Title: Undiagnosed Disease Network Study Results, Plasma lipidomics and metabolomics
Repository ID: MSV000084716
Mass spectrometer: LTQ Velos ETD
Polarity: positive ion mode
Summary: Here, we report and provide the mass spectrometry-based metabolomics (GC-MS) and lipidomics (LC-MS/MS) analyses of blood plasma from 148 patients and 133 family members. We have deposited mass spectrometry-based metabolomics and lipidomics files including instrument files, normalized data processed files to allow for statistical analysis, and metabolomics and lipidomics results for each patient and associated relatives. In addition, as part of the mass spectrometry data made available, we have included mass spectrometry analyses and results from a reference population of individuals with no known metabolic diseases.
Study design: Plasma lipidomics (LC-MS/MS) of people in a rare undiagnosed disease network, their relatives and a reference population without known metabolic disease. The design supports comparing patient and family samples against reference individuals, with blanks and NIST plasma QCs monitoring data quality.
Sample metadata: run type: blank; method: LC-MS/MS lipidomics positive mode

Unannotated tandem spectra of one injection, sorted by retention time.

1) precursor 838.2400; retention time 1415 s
strong (above 30% of base peak): m/z 791.445,761.403,356.976,358.983,357.990
medium (10-30%): m/z 820.630,355.999,819.525,360.016,355.055,282.966
weak (below 10%): m/z 773.565,507.127,433.093,284.045,281.141,821.555,505.076

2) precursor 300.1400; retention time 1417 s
strong (above 30% of base peak): m/z 282.134,240.216,283.104,199.081,264.088,258.168,241.173
medium (10-30%): m/z 165.083,277.067,258.954,167.991,223.243,210.183,246.250,109.981,197.221,235.201,137.020

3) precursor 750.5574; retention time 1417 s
strong (above 30% of base peak): m/z 732.554,715.593,663.472,733.613
medium (10-30%): m/z 690.561,692.516,709.454,731.686,689.866,665.558,601.547,714.571,691.562
weak (below 10%): m/z 685.469,688.467,664.718,539.288,672.846

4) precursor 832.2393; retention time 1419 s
strong (above 30% of base peak): m/z 355.070,281.051,221.084,299.062,149.045
medium (10-30%): m/z 415.037,341.018,285.010,359.029,225.043,239.095,400.985
weak (below 10%): m/z 266.999,147.066,344.977,429.089,326.966,207.032

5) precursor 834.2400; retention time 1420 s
strong (above 30% of base peak): m/z 355.070,221.084,357.068,149.045,281.051,356.070,299.062
medium (10-30%): m/z 225.043,285.010,341.018,239.095,417.036,415.038,301.060,359.029,283.049,282.051,343.015

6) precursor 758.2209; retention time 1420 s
strong (above 30% of base peak): m/z 281.051,299.062,341.018,149.045,415.037,359.029,221.084,355.070,225.043
medium (10-30%): m/z 147.066,429.089,344.977,239.095,285.010,326.966
weak (below 10%): m/z 475.003,207.033,167.055

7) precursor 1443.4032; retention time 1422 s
strong (above 30% of base peak): m/z 1409.269,1408.446,429.170,356.241
medium (10-30%): m/z 355.115,1407.462,505.197,504.210,1427.125,430.143,371.086,1371.158,431.202,503.082
weak (below 10%): m/z 326.015,726.189,405.270,1406.730

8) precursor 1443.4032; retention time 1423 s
strong (above 30% of base peak): m/z 1408.395,1407.598
medium (10-30%): m/z 429.045,504.128,341.070,355.094,1383.051,1383.909,502.980,446.149
weak (below 10%): m/z 577.202,371.217,1053.979,430.153,1067.647,1300.817,578.207,1405.981

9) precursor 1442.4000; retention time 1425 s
strong (above 30% of base peak): m/z 355.107,1407.271,429.133,1406.332,502.903
medium (10-30%): m/z 1405.277,1391.034,1413.386,324.870,340.992
weak (below 10%): m/z 1425.458,1280.927,518.794,1185.231,414.932,725.213,1384.525,428.069

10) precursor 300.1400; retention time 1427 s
strong (above 30% of base peak): m/z 283.215,240.892,221.935,153.117,282.224,233.177,123.134
medium (10-30%): m/z 170.939,258.102,136.030,106.136,211.180,258.984,254.292,239.786,245.115,253.259,143.143

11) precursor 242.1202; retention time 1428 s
strong (above 30% of base peak): m/z 181.919
medium (10-30%): m/z 224.082,182.887
weak (below 10%): m/z 183.879,225.264,200.100,169.151,98.114,99.125,199.142,197.806,196.000,165.164,223.250

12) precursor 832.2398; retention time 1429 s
strong (above 30% of base peak): m/z 355.070,221.084,281.051,299.061,149.045
medium (10-30%): m/z 415.037,341.018,285.010,359.028,225.043,239.095,400.984
weak (below 10%): m/z 266.999,344.976,147.066,429.088,326.966,207.032

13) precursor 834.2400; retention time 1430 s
strong (above 30% of base peak): m/z 355.070,221.084,357.068,149.045,281.051,299.062,356.071
medium (10-30%): m/z 225.043,285.010,239.095,359.030,283.048,415.036,300.062,282.052,417.036,222.085,341.019

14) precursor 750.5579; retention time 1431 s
strong (above 30% of base peak): m/z 732.465,715.547
medium (10-30%): m/z 731.588,663.401,733.464,690.515,692.495,709.583,722.616,714.095
weak (below 10%): m/z 741.284,691.430,689.707,662.507,703.434,672.633,705.613,582.257

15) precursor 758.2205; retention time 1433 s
strong (above 30% of base peak): m/z 281.051,299.062,341.018,149.045,415.037,359.029,221.084,355.070,225.043
medium (10-30%): m/z 429.089,239.095,147.066,344.976,285.010,326.966
weak (below 10%): m/z 167.056,475.003,266.999

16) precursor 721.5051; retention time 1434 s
strong (above 30% of base peak): m/z 667.475,123.042,371.164,549.311,241.158,367.988,372.163,661.436,102.964,550.031,676.137,343.135,393.480,298.056,107.060

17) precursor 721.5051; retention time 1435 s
strong (above 30% of base peak): m/z 703.500,661.191,704.409,702.726,685.422
medium (10-30%): m/z 591.286,662.298,675.573,643.589,686.445,359.195,633.514,663.352,535.455,636.347,385.160,605.432,531.317

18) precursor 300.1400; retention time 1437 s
strong (above 30% of base peak): m/z 283.187,282.127,259.109
medium (10-30%): m/z 264.219,128.095,265.258,226.029,178.129,269.150,230.074,167.178,216.170,209.983,245.082,222.026,187.054
weak (below 10%): m/z 240.253,212.022

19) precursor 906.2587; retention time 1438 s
strong (above 30% of base peak): m/z 355.070,341.018,221.084,359.029,281.051,149.045,299.062,225.043,429.089
medium (10-30%): m/z 285.010,239.095,415.037,400.984,266.999,207.032,147.066
weak (below 10%): m/z 344.977,418.995

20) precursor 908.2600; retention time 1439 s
strong (above 30% of base peak): m/z 355.070,221.084,341.017,149.045,359.029,281.051,225.043,357.067,356.070,343.016,299.062,285.010,361.026,342.018,239.095
medium (10-30%): m/z 360.030,431.086,429.088

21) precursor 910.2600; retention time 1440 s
strong (above 30% of base peak): m/z 357.068,221.084,149.045,343.016,361.026,356.070,355.070,341.018,281.051,225.043,359.031,342.018,223.081,283.049,431.086,222.085,360.029,358.068

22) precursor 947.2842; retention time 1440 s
strong (above 30% of base peak): m/z 928.785,889.643,756.771,886.741,646.549,643.488,724.993,668.776,614.320,830.503,880.748,887.615
medium (10-30%): m/z 755.971,847.835,790.397,458.006,811.001,763.891

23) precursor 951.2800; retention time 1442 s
strong (above 30% of base peak): m/z 695.676,671.471,915.777,907.920,797.573,911.423,561.501,905.773,933.836,658.577,536.822,929.752,932.443,890.934,557.337,891.868,547.500
medium (10-30%): m/z 638.424

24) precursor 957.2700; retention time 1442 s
strong (above 30% of base peak): m/z 910.613,938.776,896.592,939.871,911.845
medium (10-30%): m/z 897.670,812.447,926.665,930.554,927.521,824.782,899.915,875.684,921.788,660.654,373.007,940.850,871.524

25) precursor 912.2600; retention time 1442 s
strong (above 30% of base peak): m/z 357.067,223.081,149.045,221.085,343.015,358.068,361.026,344.015,362.027,283.048,359.062,301.059,287.005,355.069,225.043,227.040,356.071,345.013

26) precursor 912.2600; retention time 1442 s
strong (above 30% of base peak): m/z 431.007,432.992,432.004,356.992,358.007,358.982,429.992,342.951,434.002
medium (10-30%): m/z 355.991,428.987,343.941,355.008,344.924,435.056,340.939,282.944,341.952

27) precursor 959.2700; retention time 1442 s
strong (above 30% of base peak): m/z 940.709,941.642,883.643
medium (10-30%): m/z 481.469,947.878,898.727,927.124,345.152,886.628,912.919,922.566,924.890,900.047,858.822,923.889,766.705
weak (below 10%): m/z 482.346,829.526

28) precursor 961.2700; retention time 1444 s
strong (above 30% of base peak): m/z 943.719,944.706,925.631,926.752
weak (below 10%): m/z 942.626,945.763,900.872,907.757,708.464,871.687,859.603,952.658,505.231

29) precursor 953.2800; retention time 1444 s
strong (above 30% of base peak): m/z 934.853,935.830,864.624,875.698,893.921,909.879
medium (10-30%): m/z 907.537,846.648,507.159,621.879,892.718,906.581,824.720,490.055,913.714,326.054,849.614,918.113

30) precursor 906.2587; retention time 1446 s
strong (above 30% of base peak): m/z 355.070,341.017,221.084,359.028,281.051,149.045,225.043,299.062,429.088
medium (10-30%): m/z 285.010,239.095,415.037,400.984,266.999,147.066,207.032
weak (below 10%): m/z 344.976,418.995

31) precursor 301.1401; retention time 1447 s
strong (above 30% of base peak): m/z 283.300,273.256,255.959
medium (10-30%): m/z 181.948,179.176,284.185,269.079,227.180,257.187,172.929,265.169,124.015,237.200
weak (below 10%): m/z 111.076,106.108,131.026,215.263,259.234

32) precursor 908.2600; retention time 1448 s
strong (above 30% of base peak): m/z 221.084,355.070,149.045,341.018,359.029,357.067,281.051,225.043,299.062,285.010,343.016,356.070,239.095,361.026,342.018
medium (10-30%): m/z 360.028,429.089,282.052

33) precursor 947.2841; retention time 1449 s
strong (above 30% of base peak): m/z 911.593,929.615,920.230,928.879,910.549,884.597,829.152,263.243,658.923,804.287,521.626
medium (10-30%): m/z 793.408,771.717,870.916,645.518,902.277,746.345,837.740

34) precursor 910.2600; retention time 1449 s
strong (above 30% of base peak): m/z 221.084,357.068,343.015,149.045,355.069,361.026,341.017,225.043,281.051,283.048,356.069,359.035,223.081,342.018,222.084,301.060,358.069,431.088

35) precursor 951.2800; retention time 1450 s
strong (above 30% of base peak): m/z 933.659,910.505,907.787,891.746,905.546,890.559,932.591
medium (10-30%): m/z 866.264,914.712,942.530,851.776,803.050,878.604,812.975,877.913,896.900,924.146,836.235

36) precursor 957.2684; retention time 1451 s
strong (above 30% of base peak): m/z 938.690,910.609,939.630,911.577,896.492,897.591
medium (10-30%): m/z 921.710,894.972,912.772,899.705,898.685,868.740,883.908
weak (below 10%): m/z 824.626,869.829,914.332,722.357,920.834

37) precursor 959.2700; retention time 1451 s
strong (above 30% of base peak): m/z 940.660,941.664,274.778,868.618
medium (10-30%): m/z 869.688,530.929,240.291,278.106,642.329,504.327,330.409,818.682,121.095

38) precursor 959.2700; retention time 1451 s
strong (above 30% of base peak): m/z 940.647,941.663,898.739
medium (10-30%): m/z 912.687,899.651,924.045,869.646,868.581,900.735,922.781,901.723,821.544
weak (below 10%): m/z 842.562,538.361,913.691,481.314,885.762,872.013

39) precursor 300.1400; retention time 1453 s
strong (above 30% of base peak): m/z 283.236,167.947,212.048,258.983
medium (10-30%): m/z 258.161,264.124,215.031,240.048,139.997,254.080,105.998,259.897,236.300,234.072,165.159
weak (below 10%): m/z 290.234,224.053,139.062

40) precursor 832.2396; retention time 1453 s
strong (above 30% of base peak): m/z 355.070,281.051,221.084,299.062,149.045
medium (10-30%): m/z 341.018,415.037,285.010,359.029,225.043,239.095,400.984
weak (below 10%): m/z 147.066,266.999,344.977,326.966,167.055,429.088

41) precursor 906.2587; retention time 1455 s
strong (above 30% of base peak): m/z 355.070,341.018,221.084,359.029,281.051,149.045,225.043,299.062,429.089
medium (10-30%): m/z 285.010,239.095,400.985,415.037,266.999,147.066,207.032
weak (below 10%): m/z 344.977,167.056

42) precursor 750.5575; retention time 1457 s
strong (above 30% of base peak): m/z 750.556,732.545,715.590
medium (10-30%): m/z 731.899,733.443,663.372,690.458,709.422,714.416,687.599
weak (below 10%): m/z 691.413,496.432,692.499,719.983,371.268,595.203,615.920,604.415

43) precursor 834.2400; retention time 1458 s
strong (above 30% of base peak): m/z 355.070,221.085,357.068,149.045,281.051,356.071,299.061
medium (10-30%): m/z 285.010,225.043,239.095,341.017,415.037,417.035,283.049,301.059,282.052,359.030,147.066

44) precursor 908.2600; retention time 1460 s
strong (above 30% of base peak): m/z 355.070,221.084,341.017,149.045,359.028,225.043,357.067,281.051,299.062,343.016,356.071,239.095,285.010,361.027,342.018
medium (10-30%): m/z 360.029,429.088,222.085

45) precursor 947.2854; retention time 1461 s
strong (above 30% of base peak): m/z 928.660,929.654
medium (10-30%): m/z 887.496,930.555,886.642,888.601,912.510,910.613,911.667,893.593
weak (below 10%): m/z 919.207,938.244,889.589,903.380,905.926,872.947,901.750,695.233

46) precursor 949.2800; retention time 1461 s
strong (above 30% of base peak): m/z 133.085,930.583,271.703,732.999,645.436,267.814,690.517,113.008,335.302,574.426,450.749,95.872,368.201,227.263,209.966,231.828,650.816,122.082

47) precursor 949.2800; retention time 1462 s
strong (above 30% of base peak): m/z 931.651,930.617,932.627
medium (10-30%): m/z 913.491,888.637,889.557,891.742,912.656,695.443,871.451
weak (below 10%): m/z 890.720,921.579,887.951,861.613,341.312,919.611,902.679,813.591

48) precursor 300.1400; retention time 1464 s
strong (above 30% of base peak): m/z 240.033,282.036,283.166,143.165,126.139,240.944,128.165,272.278,212.020
medium (10-30%): m/z 259.931,260.943,95.116,210.104,215.041,227.132

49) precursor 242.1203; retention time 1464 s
strong (above 30% of base peak): m/z 181.960
medium (10-30%): m/z 224.160,182.982,199.791
weak (below 10%): m/z 225.272,184.059,200.774,197.121,139.105,122.941,121.077,206.237,169.093,180.953,144.185

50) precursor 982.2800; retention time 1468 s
strong (above 30% of base peak): m/z 221.085,281.051,149.045,355.070,341.017,225.043,359.028,299.062,285.009,415.038,342.017,343.014
medium (10-30%): m/z 239.095,361.028,360.030,356.071,357.065,283.048

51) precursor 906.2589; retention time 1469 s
strong (above 30% of base peak): m/z 355.070,341.018,221.085,359.029,281.051,149.045,225.043,299.062,285.010
medium (10-30%): m/z 429.089,239.095,415.037,400.985,266.999,207.033,147.066,344.976
weak (below 10%): m/z 418.995

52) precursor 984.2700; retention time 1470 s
strong (above 30% of base peak): m/z 149.045,221.084,281.051,299.062,343.016,225.043,283.048,341.016,223.081,357.068,355.070,361.027,282.052,342.018,301.060,359.029,417.033,356.070

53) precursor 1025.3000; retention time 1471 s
strong (above 30% of base peak): m/z 1008.280,895.514,1006.544,964.589,1005.269,966.696,920.745,996.221
medium (10-30%): m/z 912.019,838.933,592.227,550.150,987.858,888.927,992.101,977.118
weak (below 10%): m/z 609.237

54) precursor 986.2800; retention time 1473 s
strong (above 30% of base peak): m/z 430.990,282.976,432.998,432.004,506.984,504.971,357.019,506.050,281.956,342.933,280.986,283.949,357.973,428.990,429.994,284.934,508.002,358.947

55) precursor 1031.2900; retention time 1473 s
strong (above 30% of base peak): m/z 854.830,1014.013,968.643,1012.944,988.733,952.771,971.831,916.322,873.515,759.694,977.991,1000.604,788.528,583.667,708.448,838.996
medium (10-30%): m/z 993.267,944.928

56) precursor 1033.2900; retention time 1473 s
strong (above 30% of base peak): m/z 999.872,1015.875
medium (10-30%): m/z 983.842,973.746,730.427,771.261,1014.555,990.701,1004.140,864.043,1024.184,984.828,972.617,875.075,586.451,567.330
weak (below 10%): m/z 991.857,320.909

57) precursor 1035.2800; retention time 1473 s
strong (above 30% of base peak): m/z 1001.850,1017.670,1016.856,818.694,369.174,1018.891,974.003,975.719,974.758
medium (10-30%): m/z 1031.950,935.768,875.399,905.615,992.672,985.699,969.564,920.151,785.804

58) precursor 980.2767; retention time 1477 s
strong (above 30% of base peak): m/z 281.051,355.070,221.084,341.018,299.062,359.029,149.045,225.043,415.037,285.010
medium (10-30%): m/z 239.095,429.088,147.066,400.984,344.976,207.032,266.999,167.056

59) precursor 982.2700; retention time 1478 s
strong (above 30% of base peak): m/z 429.065,281.036,502.966,505.054,429.965,430.981,340.884,354.944,357.050,503.987,281.967,283.002
medium (10-30%): m/z 356.089,298.885,221.017,300.023,265.022,343.018

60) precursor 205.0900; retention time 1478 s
strong (above 30% of base peak): m/z 148.974,163.944
medium (10-30%): m/z 104.050
weak (below 10%): m/z 105.097,187.116,191.118,147.188,188.016,109.092,159.046,162.200,195.175,161.060
